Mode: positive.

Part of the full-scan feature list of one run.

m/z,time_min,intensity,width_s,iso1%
791.140,5.54,7.9e1,4,-
1527.355,5.54,7.9e1,2,60
1490.477,5.54,7.1e1,3,-
718.201,5.54,6.7e1,4,-
1501.400,5.54,6.5e1,2,-
177.055,5.54,5.9e1,5,-
1134.281,5.54,5.8e1,3,-
735.341,5.54,4.7e1,2,-
1492.462,5.54,4.4e1,2,-
388.082,5.54,2.9e1,4,-
671.193,5.54,2.8e1,4,-
1459.434,5.54,2.8e1,2,-
836.173,5.54,2.5e1,3,-
837.158,5.55,5.6e1,4,53
783.293,5.55,3.8e1,3,-
762.215,5.55,3.5e1,4,-
777.194,5.55,2.3e1,5,-
771.200,5.56,3.5e1,5,-
835.242,5.56,5.7e1,4,-
801.223,5.57,4.2e1,6,-
727.191,5.59,1.7e1,4,-
327.160,5.61,3.1e1,3,-
741.235,5.63,5.8e1,4,-
493.123,5.63,2.4e1,3,-
743.236,5.63,2.1e1,3,-
401.159,5.63,1.7e1,3,-
186.958,5.65,2.7e1,3,-
325.125,5.67,6.5e1,4,-
519.112,5.67,6.8e1,4,34
551.133,5.67,5.3e1,3,-
801.223,5.68,1.9e1,3,-
451.141,5.71,7.3e1,3,-
186.955,5.71,3.3e1,6,-
127.036,5.71,1.7e1,4,-
1179.239,5.72,6.4e1,3,-
583.146,5.72,3.3e1,5,-
493.131,5.72,2.8e1,3,-
937.244,5.72,2.4e1,4,-
627.120,5.73,2.2e1,2,-
1181.236,5.73,2.2e1,4,-
916.454,5.75,4.4e1,4,-
331.080,5.76,3.6e1,6,-
461.198,5.77,5.7e1,4,-
643.062,5.78,5.5e1,4,-
571.095,5.78,5.1e1,3,-
411.032,5.78,7.8e1,3,-
1052.590,5.78,1.9e1,4,-
186.959,5.80,3.2e1,7,-
741.228,5.82,1.8e1,7,-
697.177,5.83,6.5e1,4,-
986.115,5.83,2.2e1,4,-
989.450,5.83,2.0e1,3,-
1216.825,5.84,1.7e1,5,-
113.963,5.87,6.5e1,117,-
938.257,5.89,2.2e1,3,-
177.054,5.89,1.7e1,4,-
237.957,5.89,7.5e1,4,-
477.225,5.89,7.3e1,2,-
593.143,5.89,6.6e1,3,-
757.190,5.89,4.3e1,3,-
922.254,5.89,4.2e1,3,-
921.263,5.90,7.4e1,4,-
237.953,5.90,7.1e1,4,-
121.028,5.90,4.5e1,3,-
191.141,5.91,2.7e1,3,-
331.082,5.91,2.1e1,5,-
808.193,5.91,1.7e1,4,-
461.209,5.92,4.4e1,3,-
985.397,5.92,2.0e1,3,-
689.213,5.93,2.7e1,3,-
1028.983,5.94,3.1e1,3,-
1281.516,5.94,3.4e1,4,-
1490.819,5.97,4.4e1,4,-
767.178,5.98,3.5e1,3,-
839.120,5.98,1.8e1,3,-
461.192,5.99,5.0e1,3,-
675.259,5.99,1.9e1,3,-
186.958,6.01,2.5e1,6,-
128.951,6.03,4.9e1,16,-
331.087,6.03,2.0e1,3,-
631.161,6.05,5.9e1,3,-
829.124,6.05,5.4e1,4,-
1123.067,6.05,3.4e1,3,-
807.324,6.05,3.2e1,3,-
577.112,6.06,3.2e1,4,-
177.052,6.07,5.6e1,3,-
827.256,6.08,4.8e1,3,-
331.074,6.10,2.0e1,4,-
343.113,6.15,3.8e1,3,-
1209.488,6.15,2.2e1,3,-
186.953,6.16,3.6e1,10,-
111.986,6.16,2.5e1,5,-
115.964,6.16,2.0e1,9,-
671.187,6.17,5.3e1,2,-
331.080,6.18,3.5e1,3,-
775.214,6.19,2.7e1,4,-
141.960,6.21,3.2e1,18,-
112.015,6.21,2.7e1,10,-
823.335,6.22,6.6e1,3,-
111.981,6.23,2.2e1,7,-
141.955,6.25,2.7e1,3,-
186.956,6.26,3.7e1,31,-
154.987,6.28,1.9e1,6,-
773.187,6.30,6.8e1,3,42
203.176,6.30,2.0e1,4,-
430.124,6.33,4.5e1,3,-
179.142,6.33,2.7e1,3,-
141.957,6.34,3.5e1,13,-
519.244,6.35,2.1e1,5,-
457.104,6.36,5.1e1,2,-
669.171,6.38,2.9e1,5,-
807.341,6.39,3.8e1,4,-
459.210,6.40,2.0e1,3,-
615.169,6.44,3.8e1,3,-
269.133,6.46,5.6e1,6,-
529.258,6.47,2.9e1,3,-
110.014,6.47,1.9e1,2,-
166.083,6.48,3.5e1,3,-
419.090,6.48,3.4e1,2,-
115.963,6.50,1.8e1,6,-
893.438,6.51,2.1e1,5,-
661.276,6.52,4.0e1,3,-
141.960,6.52,4.0e1,15,-
805.321,6.52,3.5e1,4,-
825.333,6.52,2.4e1,2,-
110.017,6.52,1.9e1,9,-
139.985,6.53,2.1e1,8,-
111.980,6.54,2.9e1,6,-
563.261,6.57,3.6e1,3,-
169.979,6.60,1.8e1,15,-
130.966,6.65,6.6e1,100,-
186.958,6.66,3.6e1,18,-
159.114,6.74,1.6e1,2,-
141.963,6.75,3.6e1,5,-
1461.723,6.78,5.6e1,3,-
141.957,6.80,3.6e1,3,-
111.981,6.82,2.1e1,16,-
186.953,6.84,3.9e1,7,-
115.967,6.86,1.9e1,4,-
154.989,6.89,1.8e1,6,-
186.957,6.94,3.9e1,7,-
128.950,6.98,6.2e1,55,-
141.960,7.03,3.2e1,2,-
1463.908,7.03,2.4e1,4,-
115.965,7.03,2.0e1,7,-
186.954,7.04,3.7e1,10,-
145.932,7.04,1.8e1,6,-
141.958,7.08,3.7e1,7,-
333.083,7.08,1.9e1,3,-
154.987,7.09,1.7e1,11,-
112.959,7.09,1.7e1,8,-
110.017,7.12,2.5e1,13,-
844.229,7.14,2.3e1,3,-
843.236,7.15,3.8e1,4,-
177.124,7.15,3.9e1,5,-
301.068,7.15,2.8e1,4,-
367.184,7.16,5.1e1,4,-
515.153,7.16,3.9e1,5,-
603.416,7.16,3.1e1,3,-
585.411,7.16,2.9e1,4,-
692.353,7.16,2.6e1,3,-
424.147,7.16,2.5e1,4,-
475.331,7.16,2.4e1,3,-
257.186,7.17,6.4e1,2,-
505.344,7.17,6.4e1,3,40
311.217,7.17,5.0e1,3,-
708.365,7.17,4.9e1,2,-
235.170,7.17,4.8e1,4,-
213.146,7.17,4.4e1,4,-
621.433,7.17,4.0e1,2,35
387.149,7.17,3.5e1,3,-
133.101,7.17,2.9e1,3,-
135.116,7.17,2.7e1,4,-
171.100,7.17,2.2e1,4,-
1463.763,7.17,2.1e1,4,-
374.285,7.18,5.7e1,5,-
360.269,7.18,4.7e1,5,-
177.127,7.18,4.1e1,4,-
235.167,7.18,3.9e1,5,26
267.063,7.18,3.4e1,3,-
113.962,7.23,5.7e1,5,-
110.015,7.27,1.7e1,5,-
112.957,7.29,1.7e1,4,-
139.990,7.30,1.9e1,5,-
111.982,7.37,2.6e1,6,-
141.959,7.39,4.2e1,17,-
169.981,7.46,1.9e1,5,-
171.991,7.48,1.9e1,4,-
186.956,7.48,4.4e1,24,-
113.963,7.50,6.4e1,35,-
100.505,7.50,1.8e1,8,-
111.982,7.51,2.1e1,17,-
323.079,7.52,3.4e1,4,-
154.992,7.53,1.8e1,4,-
165.125,7.53,4.3e1,5,-
115.965,7.54,1.9e1,8,-
253.072,7.57,1.9e1,7,-
267.064,7.58,3.9e1,6,-
426.166,7.58,2.1e1,3,-
159.116,7.59,5.1e1,6,-
